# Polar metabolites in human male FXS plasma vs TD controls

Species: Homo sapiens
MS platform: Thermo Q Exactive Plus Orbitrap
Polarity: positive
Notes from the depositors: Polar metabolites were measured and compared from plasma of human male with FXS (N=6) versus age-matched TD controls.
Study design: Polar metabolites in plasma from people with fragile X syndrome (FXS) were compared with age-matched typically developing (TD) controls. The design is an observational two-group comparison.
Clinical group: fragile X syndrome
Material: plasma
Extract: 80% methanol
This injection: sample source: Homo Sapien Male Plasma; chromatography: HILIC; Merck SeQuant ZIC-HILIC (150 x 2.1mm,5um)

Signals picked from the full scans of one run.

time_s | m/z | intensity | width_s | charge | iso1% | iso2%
439 | 195.106 | 2.4e5 | 71 | - | - | -
439 | 259.050 | 1.0e5 | 30 | - | - | -
439 | 161.096 | 9.0e4 | 23 | - | - | -
439 | 261.144 | 8.0e4 | 11 | - | - | -
439 | 259.190 | 5.4e4 | 20 | - | - | -
441 | 195.122 | 1.4e5 | 74 | - | - | -
441 | 301.139 | 1.4e5 | 10 | - | - | -
441 | 196.060 | 1.3e5 | 10 | - | - | -
441 | 124.897 | 9.1e4 | 11 | - | - | -
441 | 170.096 | 7.9e4 | 26 | - | - | -
441 | 240.142 | 6.7e4 | 21 | - | - | -
441 | 89.071 | 6.5e4 | 29 | - | - | -
441 | 202.107 | 6.4e4 | 6 | - | - | -
441 | 127.039 | 5.8e4 | 21 | - | - | -
441 | 202.155 | 5.1e4 | 14 | - | - | -
442 | 145.105 | 1.7e5 | 23 | - | - | -
442 | 242.113 | 1.6e5 | 13 | - | - | -
442 | 230.140 | 1.5e5 | 63 | - | - | -
442 | 160.097 | 1.3e5 | 34 | - | - | -
442 | 146.165 | 1.1e5 | 10 | - | - | -
442 | 126.895 | 1.1e5 | 13 | - | - | -
442 | 193.133 | 9.9e4 | 31 | - | - | -
442 | 171.076 | 9.2e4 | 27 | - | - | -
442 | 195.088 | 5.9e4 | 10 | - | - | -
442 | 142.123 | 4.9e4 | 16 | - | - | -
443 | 185.056 | 4.4e5 | 9 | - | - | -
443 | 212.103 | 1.9e5 | 19 | - | - | -
443 | 127.050 | 1.9e5 | 14 | - | - | -
443 | 222.123 | 9.3e4 | 10 | - | - | -
443 | 226.107 | 6.5e4 | 19 | - | - | -
443 | 365.206 | 6.5e4 | 21 | - | - | -
443 | 128.143 | 4.7e4 | 13 | - | - | -
445 | 133.097 | 3.3e5 | 29 | - | - | -
445 | 212.084 | 2.4e5 | 20 | - | - | -
445 | 112.051 | 1.1e5 | 40 | - | - | -
445 | 245.113 | 9.0e4 | 14 | - | - | -
445 | 313.175 | 7.0e4 | 24 | - | - | -
445 | 212.077 | 6.8e4 | 9 | - | - | -
445 | 154.053 | 5.2e4 | 13 | - | - | -
446 | 168.076 | 5.3e5 | 11 | 1 | 8 | -
446 | 182.033 | 7.2e4 | 21 | - | - | -
446 | 212.126 | 5.2e4 | 9 | - | - | -
446 | 195.076 | 5.2e4 | 11 | - | - | -
448 | 239.106 | 4.2e5 | 21 | - | - | -
448 | 198.080 | 1.2e5 | 13 | - | - | -
448 | 212.081 | 1.2e5 | 21 | - | - | -
448 | 120.091 | 1.1e5 | 39 | - | - | -
448 | 138.055 | 1.0e5 | 29 | - | - | -
448 | 188.092 | 7.0e4 | 24 | - | - | -
448 | 205.097 | 6.9e4 | 7 | - | - | -
448 | 115.050 | 6.7e4 | 9 | - | - | -
448 | 270.148 | 6.1e4 | 16 | - | - | -
448 | 137.107 | 5.9e4 | 13 | - | - | -
448 | 163.098 | 5.1e4 | 24 | - | - | -
449 | 262.128 | 5.3e5 | 11 | - | - | -
449 | 212.086 | 2.0e5 | 20 | - | - | -
449 | 501.053 | 1.2e5 | 10 | - | - | -
449 | 442.059 | 7.6e4 | 7 | - | - | -
451 | 156.984 | 4.1e5 | 17 | - | - | -
451 | 338.050 | 2.5e5 | 9 | - | - | -
451 | 713.066 | 2.4e5 | 9 | - | - | -
451 | 715.063 | 1.9e5 | 9 | - | - | -
451 | 444.056 | 1.7e5 | 9 | - | - | -
451 | 499.056 | 1.6e5 | 10 | - | - | -
451 | 448.050 | 1.6e5 | 6 | - | - | -
451 | 179.040 | 1.4e5 | 9 | - | - | -
451 | 285.046 | 1.2e5 | 7 | - | - | -
451 | 497.059 | 1.2e5 | 7 | - | - | -
451 | 342.044 | 1.2e5 | 7 | - | - | -
451 | 336.052 | 1.2e5 | 9 | - | - | -
451 | 147.076 | 1.2e5 | 16 | - | - | -
451 | 119.049 | 1.1e5 | 19 | - | - | -
451 | 709.071 | 1.1e5 | 6 | - | - | -
451 | 383.217 | 8.7e4 | 23 | - | - | -
451 | 503.051 | 7.9e4 | 7 | - | - | -
452 | 239.139 | 4.5e5 | 30 | - | - | -
452 | 198.010 | 2.9e5 | 17 | - | - | -
452 | 212.105 | 2.6e5 | 16 | - | - | -
452 | 91.055 | 2.3e5 | 30 | - | - | -
452 | 446.053 | 2.2e5 | 9 | - | - | -
452 | 711.069 | 2.1e5 | 9 | - | - | -
452 | 340.047 | 2.0e5 | 9 | - | - | -
452 | 717.060 | 1.6e5 | 7 | - | - | -
452 | 177.043 | 1.4e5 | 10 | - | - | -
452 | 204.086 | 1.2e5 | 30 | - | - | -
452 | 217.082 | 1.0e5 | 20 | - | - | -
452 | 391.052 | 9.4e4 | 6 | - | - | -
452 | 290.134 | 9.3e4 | 9 | - | - | -
452 | 200.007 | 9.2e4 | 16 | - | - | -
452 | 758.567 | 8.5e4 | 16 | - | - | -
452 | 122.085 | 6.6e4 | 14 | - | - | -
452 | 198.097 | 6.0e4 | 13 | - | - | -
452 | 224.139 | 5.5e4 | 19 | - | - | -
452 | 163.112 | 5.1e4 | 7 | - | - | -
453 | 190.107 | 2.1e5 | 50 | - | - | -
453 | 213.094 | 1.9e5 | 20 | - | - | -
453 | 137.059 | 1.7e5 | 36 | - | - | -
453 | 199.108 | 1.3e5 | 43 | - | - | -
453 | 152.057 | 9.3e4 | 20 | - | - | -
453 | 129.055 | 7.2e4 | 11 | - | - | -
